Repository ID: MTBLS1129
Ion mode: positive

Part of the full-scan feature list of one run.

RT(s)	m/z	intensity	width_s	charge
156	452.733	1.2e4	3	2
156	494.281	1.1e4	2	2
156	621.321	1.1e4	3	-
156	494.027	1.1e4	3	-
156	704.698	1.0e4	3	3
156	709.649	9.7e3	2	1
156	671.066	9.6e3	2	-
156	791.907	9.5e3	3	3
156	710.509	9.5e3	2	-
156	621.568	9.0e3	2	-
156	666.200	8.7e3	2	-
156	925.282	8.7e3	2	-
156	771.570	8.5e3	2	-
156	538.267	8.4e3	2	2
156	423.826	7.8e3	2	-
156	924.276	7.6e3	2	-
156	594.316	7.2e3	3	-
156	932.267	7.0e3	2	-
156	932.459	6.9e3	2	-
156	828.755	6.7e3	2	-
156	431.015	6.3e3	3	-
156	679.499	6.1e3	2	-
156	993.701	5.9e3	2	-
156	666.052	5.6e3	3	-
156	671.352	5.6e3	2	-
156	932.066	5.5e3	2	-
156	782.400	5.5e3	2	2
156	430.816	5.0e3	2	-
156	627.827	5.0e3	2	3
156	776.731	5.0e3	1	1
156	993.904	4.8e3	2	-
156	834.251	4.6e3	3	3
156	950.486	4.3e3	2	-
156	715.500	4.2e3	3	-
156	594.567	4.1e3	2	-
156	950.290	4.1e3	2	-
156	932.666	4.0e3	2	-
156	621.830	3.9e3	2	-
156	395.519	3.9e3	1	-
156	783.386	3.8e3	2	-
156	418.759	3.8e3	2	2
156	717.350	3.7e3	2	3
156	679.648	3.7e3	2	-
156	660.486	2.3e4	2	1
156	828.423	1.8e4	2	-
156	710.367	1.8e4	3	-
156	679.210	1.5e4	2	-
156	678.926	1.3e4	2	-
156	792.080	1.2e4	3	3
156	621.445	1.1e4	2	-
156	670.919	9.7e3	2	-
156	776.890	9.0e3	3	3
156	621.578	8.4e3	3	-
156	460.839	8.0e3	2	3
156	672.277	7.8e3	2	-
156	621.201	7.6e3	2	2
156	782.573	7.4e3	2	-
156	827.755	7.4e3	2	-
156	594.308	7.2e3	3	-
156	165.047	6.9e3	11	-
156	993.505	6.7e3	2	-
156	642.482	6.4e3	2	-
156	834.413	6.3e3	2	2
156	670.781	6.1e3	2	-
156	118.064	5.7e3	2	-
156	594.187	5.4e3	2	-
156	671.208	5.4e3	2	-
156	715.361	5.4e3	2	-
156	678.784	4.8e3	2	-
156	642.338	4.7e3	2	-
156	642.632	4.6e3	3	-
156	578.937	4.5e3	3	-
156	993.308	4.4e3	2	-
156	431.213	4.0e3	2	-
156	749.226	3.7e3	2	3
156	642.767	3.5e3	2	-
157	663.791	5.5e3	2	-
157	594.442	5.1e3	3	-
157	505.241	4.7e3	2	-
157	749.396	4.7e3	2	-
157	435.538	4.3e3	2	-
157	690.755	3.5e3	2	-
157	671.786	1.0e4	2	-
157	516.779	9.6e3	3	-
157	605.322	8.2e3	3	2
157	492.518	6.8e3	2	2
157	763.348	4.3e3	2	-
157	404.227	4.0e3	2	-
157	719.383	3.4e3	2	-
157	590.257	1.8e4	2	1
157	498.530	1.3e4	2	2
157	664.363	9.0e3	2	3
157	314.606	8.5e3	2	-
157	492.771	6.9e3	2	-
157	403.897	6.0e3	2	-
157	517.273	5.8e3	1	-
157	525.029	3.5e3	2	-
158	430.266	2.1e4	2	1
158	383.896	1.9e4	2	3
158	498.784	1.3e4	2	-
158	575.340	1.2e4	2	-
158	608.312	5.9e3	2	2
158	597.318	4.8e3	1	-
158	456.650	4.2e3	2	-
158	587.336	1.0e4	2	2
158	470.275	8.9e3	2	-
158	470.073	7.5e3	1	-
158	351.699	6.3e3	3	2
158	470.474	6.3e3	2	-
158	496.758	6.3e3	3	2
158	512.253	5.6e3	2	-
158	646.626	5.3e3	2	-
158	566.052	5.3e3	1	-
158	677.353	5.1e3	3	-
158	677.493	4.7e3	2	-
158	586.325	4.5e3	2	2
158	646.918	3.7e3	2	-
158	754.067	3.5e3	2	2
158	483.936	1.1e4	2	3
158	587.585	1.0e4	3	-
158	363.454	7.3e3	2	-
158	333.701	6.0e3	2	-
158	507.935	6.0e3	2	3
158	520.323	5.7e3	2	-
158	646.771	5.1e3	3	-
158	565.799	4.5e3	2	2
158	477.245	4.5e3	2	-
158	320.121	4.2e3	2	-
158	724.359	4.1e3	2	-
158	733.845	3.8e3	2	-
158	646.484	3.8e3	2	-
158	790.240	3.5e3	2	-
159	725.400	1.2e4	2	2
159	363.203	1.0e4	2	2
159	327.524	4.6e3	2	-
159	725.394	9.2e3	3	2
159	494.772	5.6e3	3	-
159	617.311	3.7e3	2	-
159	255.010	3.5e3	5	-
159	391.947	1.0e4	2	2
159	392.200	7.5e3	2	-
159	473.471	6.1e3	2	2
159	404.549	5.9e3	2	-
159	473.719	5.8e3	2	-
159	325.205	5.2e3	1	-
159	522.594	4.9e3	2	3
159	494.276	4.6e3	2	-
159	177.138	4.4e3	6	-
159	630.959	4.1e3	2	-
159	360.214	3.5e3	2	-
160	255.945	1.5e4	5	-
160	371.226	1.5e4	2	-
160	594.112	6.7e3	2	-
160	593.710	5.8e3	2	-
160	606.317	5.0e3	3	2
160	603.311	3.9e3	2	-
160	398.733	1.5e4	2	2
160	593.906	7.7e3	2	-
160	199.188	4.8e3	89	-
160	362.241	4.4e3	2	-
160	529.300	8.6e3	3	3
160	272.936	8.4e3	3	-
160	469.255	6.6e3	2	-
160	167.550	5.4e3	82	-
160	695.994	4.4e3	2	3
160	416.248	3.6e3	2	-
161	397.477	1.1e4	2	-
161	578.061	5.3e3	2	-
161	496.267	4.3e3	2	-
161	496.514	4.1e3	2	-
161	647.937	3.4e3	2	-
161	397.231	1.2e4	2	2
161	325.398	7.4e3	2	-
161	578.309	5.5e3	3	-
161	728.214	4.0e3	2	-
161	704.339	3.9e3	2	2
161	624.327	3.5e3	3	-
161	417.454	1.9e4	3	2
161	417.700	1.7e4	3	-
161	272.186	1.5e4	2	1
161	556.262	1.2e4	3	3
161	215.125	1.2e4	3	-
161	814.915	1.1e4	3	2
161	683.017	9.4e3	2	3
161	672.350	5.9e3	2	2
161	537.945	5.6e3	2	3
161	649.281	5.1e3	2	2
161	336.193	4.9e3	2	-
161	387.160	4.6e3	3	-
161	522.007	4.3e3	2	-
161	325.648	4.0e3	2	-
161	418.201	3.9e3	2	-
161	569.253	3.8e3	1	-
161	246.170	6.2e3	2	-
161	450.248	5.1e3	3	-
162	554.035	2.0e4	2	-
162	553.789	1.7e4	2	2
162	147.091	1.6e4	4	1
162	273.955	7.6e3	9	-
162	738.041	6.6e3	2	3
